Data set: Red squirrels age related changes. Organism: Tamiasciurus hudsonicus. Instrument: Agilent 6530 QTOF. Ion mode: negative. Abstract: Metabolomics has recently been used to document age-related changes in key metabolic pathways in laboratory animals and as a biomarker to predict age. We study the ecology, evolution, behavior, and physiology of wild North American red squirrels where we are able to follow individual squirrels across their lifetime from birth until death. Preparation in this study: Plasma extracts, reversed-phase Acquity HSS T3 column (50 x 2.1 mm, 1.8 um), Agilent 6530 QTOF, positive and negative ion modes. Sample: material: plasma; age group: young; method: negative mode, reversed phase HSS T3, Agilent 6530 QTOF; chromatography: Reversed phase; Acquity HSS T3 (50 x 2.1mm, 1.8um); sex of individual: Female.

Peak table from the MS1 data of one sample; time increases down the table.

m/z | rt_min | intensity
59.014 | 2.56 | 1.5e3
583.117 | 2.56 | 1.3e3
260.059 | 2.57 | 3.6e3
224.029 | 2.57 | 2.6e3
200.047 | 2.57 | 2.3e3
413.102 | 2.57 | 1.8e3
290.015 | 2.57 | 1.4e3
429.077 | 2.57 | 1.3e3
538.193 | 2.57 | 1.2e3
419.118 | 2.58 | 2.6e3
329.148 | 2.58 | 1.2e3
301.061 | 2.59 | 1.2e3
237.065 | 2.59 | 2.7e3
207.049 | 2.59 | 1.9e3
185.043 | 2.60 | 1.5e3
199.024 | 2.61 | 1.4e3
212.053 | 2.62 | 1.5e3
367.124 | 2.63 | 6.4e3
120.997 | 2.65 | 3.0e3
199.021 | 2.68 | 1.9e3
87.045 | 2.69 | 1.8e3
257.819 | 2.69 | 2.2e3
157.011 | 2.71 | 2.3e3
257.820 | 2.71 | 2.2e3
146.981 | 2.72 | 1.5e3
430.155 | 2.74 | 1.2e3
190.928 | 2.77 | 1.7e3
175.021 | 2.77 | 1.5e3
164.932 | 2.79 | 1.4e3
255.822 | 2.79 | 2.4e3
205.840 | 2.79 | 1.9e3
176.038 | 2.79 | 1.5e3
225.060 | 2.79 | 1.3e3
343.067 | 2.80 | 1.7e3
179.044 | 2.83 | 4.0e3
277.059 | 2.84 | 5.6e3
287.088 | 2.84 | 4.7e3
241.082 | 2.84 | 1.5e3
181.049 | 2.85 | 1.2e3
329.052 | 2.86 | 2.7e3
309.111 | 2.88 | 1.2e3
223.028 | 2.89 | 2.5e3
291.018 | 2.89 | 2.4e3
87.046 | 2.89 | 2.1e3
280.989 | 2.89 | 1.3e3
259.003 | 2.89 | 1.4e3
153.019 | 2.90 | 1.6e3
73.030 | 2.97 | 1.9e3
145.051 | 2.98 | 3.7e3
164.935 | 2.98 | 1.2e3
161.079 | 3.00 | 2.6e3
255.821 | 3.01 | 1.7e3
207.051 | 3.02 | 1.8e3
156.066 | 3.03 | 2.1e3
175.015 | 3.05 | 2.3e3
175.056 | 3.05 | 1.3e3
208.062 | 3.05 | 1.2e3
175.013 | 3.06 | 2.5e3
185.043 | 3.07 | 4.1e3
59.015 | 3.07 | 2.4e3
242.941 | 3.08 | 1.2e3
343.067 | 3.10 | 3.1e3
194.046 | 3.10 | 2.5e3
462.096 | 3.10 | 1.6e3
164.931 | 3.10 | 1.3e3
87.045 | 3.11 | 1.2e3
313.063 | 3.13 | 1.9e3
461.094 | 3.14 | 5.8e3
225.081 | 3.14 | 1.5e3
483.075 | 3.16 | 1.2e3
967.004 | 3.19 | 1.7e3
102.956 | 3.19 | 1.4e3
149.025 | 3.20 | 1.5e3
164.932 | 3.21 | 1.6e3
131.035 | 3.22 | 1.8e3
207.836 | 3.29 | 1.7e3
276.062 | 3.37 | 4.2e3
438.214 | 3.37 | 1.3e3
286.091 | 3.38 | 6.9e3
437.215 | 3.38 | 5.0e3
343.976 | 3.38 | 2.2e3
459.196 | 3.38 | 1.9e3
345.975 | 3.38 | 1.4e3
344.056 | 3.38 | 1.2e3
313.057 | 3.41 | 3.4e3
211.061 | 3.42 | 1.6e3
178.977 | 3.43 | 1.9e3
176.038 | 3.44 | 4.5e3
212.004 | 3.44 | 1.7e3
180.973 | 3.44 | 1.6e3
146.980 | 3.46 | 1.3e3
400.126 | 3.49 | 1.6e3
207.051 | 3.49 | 1.5e3
194.046 | 3.49 | 4.1e3
174.956 | 3.50 | 4.6e3
102.957 | 3.51 | 1.2e3
367.124 | 3.53 | 1.4e3
253.031 | 3.57 | 1.3e3
175.014 | 3.58 | 5.8e3
247.013 | 3.58 | 1.8e3
241.920 | 3.58 | 1.3e3
257.100 | 3.59 | 5.2e3
177.012 | 3.59 | 1.8e3
297.119 | 3.59 | 1.2e3
483.082 | 3.59 | 1.9e3
343.123 | 3.61 | 5.2e3
304.051 | 3.61 | 4.5e3
199.026 | 3.61 | 1.2e3
259.033 | 3.61 | 1.2e3
235.119 | 3.61 | 1.2e3
71.051 | 3.62 | 3.3e3
253.119 | 3.62 | 2.0e3
217.032 | 3.62 | 1.4e3
328.956 | 3.62 | 1.4e3
285.095 | 3.62 | 1.3e3
466.097 | 3.63 | 5.0e3
237.044 | 3.63 | 3.2e3
167.032 | 3.63 | 1.8e3
393.109 | 3.63 | 1.4e3
212.003 | 3.64 | 1.9e3
299.072 | 3.64 | 4.0e3
272.073 | 3.65 | 2.9e3
303.070 | 3.65 | 1.9e3
371.123 | 3.66 | 2.7e3
655.224 | 3.67 | 2.5e3
194.082 | 3.67 | 2.5e3
189.076 | 3.67 | 2.1e3
116.052 | 3.67 | 1.8e3
649.208 | 3.67 | 1.7e3
493.119 | 3.67 | 1.5e3
868.265 | 3.67 | 1.3e3
499.065 | 3.67 | 1.3e3
243.048 | 3.68 | 4.8e3
870.258 | 3.68 | 2.5e3
207.074 | 3.68 | 2.0e3
328.068 | 3.68 | 2.0e3
204.211 | 3.68 | 1.4e3
845.297 | 3.68 | 1.4e3
841.307 | 3.69 | 3.7e3
248.060 | 3.69 | 2.5e3
265.035 | 3.69 | 2.4e3
651.205 | 3.69 | 2.1e3
839.311 | 3.69 | 1.9e3
487.113 | 3.69 | 1.9e3
667.179 | 3.69 | 1.7e3
434.211 | 3.69 | 1.3e3
213.038 | 3.69 | 1.3e3
523.146 | 3.69 | 1.2e3
665.182 | 3.69 | 1.2e3
433.145 | 3.69 | 5.6e3
657.222 | 3.69 | 3.7e3
249.086 | 3.69 | 2.6e3
301.066 | 3.69 | 2.4e3
491.118 | 3.69 | 2.0e3
497.140 | 3.69 | 1.7e3
274.059 | 3.69 | 1.7e3
161.079 | 3.69 | 1.3e3
383.145 | 3.69 | 1.2e3
489.108 | 3.70 | 2.2e3
187.060 | 3.70 | 2.1e3
702.146 | 3.70 | 1.2e3
175.059 | 3.70 | 1.2e3
253.063 | 3.71 | 3.8e3
288.059 | 3.72 | 1.4e3
349.012 | 3.72 | 1.2e3
333.039 | 3.73 | 2.0e3
382.102 | 3.74 | 1.9e3
339.058 | 3.74 | 1.9e3
215.033 | 3.76 | 3.4e3
375.181 | 3.77 | 1.2e3
197.042 | 3.80 | 2.5e3
354.118 | 3.81 | 2.0e3
217.029 | 3.90 | 1.9e3
488.094 | 3.90 | 1.5e3
498.123 | 3.91 | 1.9e3
121.029 | 3.91 | 1.7e3
385.090 | 3.91 | 1.2e3
249.038 | 3.92 | 6.0e3
363.108 | 3.92 | 1.7e3
317.020 | 3.92 | 1.2e3
239.009 | 3.93 | 2.9e3
281.099 | 3.93 | 2.0e3
401.164 | 3.94 | 1.5e3
145.051 | 3.95 | 3.2e3
489.100 | 3.95 | 1.9e3
473.193 | 3.95 | 1.5e3
264.110 | 3.95 | 3.4e3
422.113 | 3.95 | 1.5e3
305.913 | 3.95 | 1.2e3
504.174 | 3.96 | 1.7e3
208.062 | 3.96 | 1.5e3
203.001 | 3.97 | 5.0e3
131.071 | 3.97 | 1.8e3
198.988 | 3.98 | 2.2e3
162.838 | 4.04 | 7.0e3
316.013 | 4.04 | 4.7e3
257.818 | 4.05 | 4.5e3
255.821 | 4.05 | 5.0e3
259.816 | 4.05 | 2.0e3
365.002 | 4.05 | 1.6e3
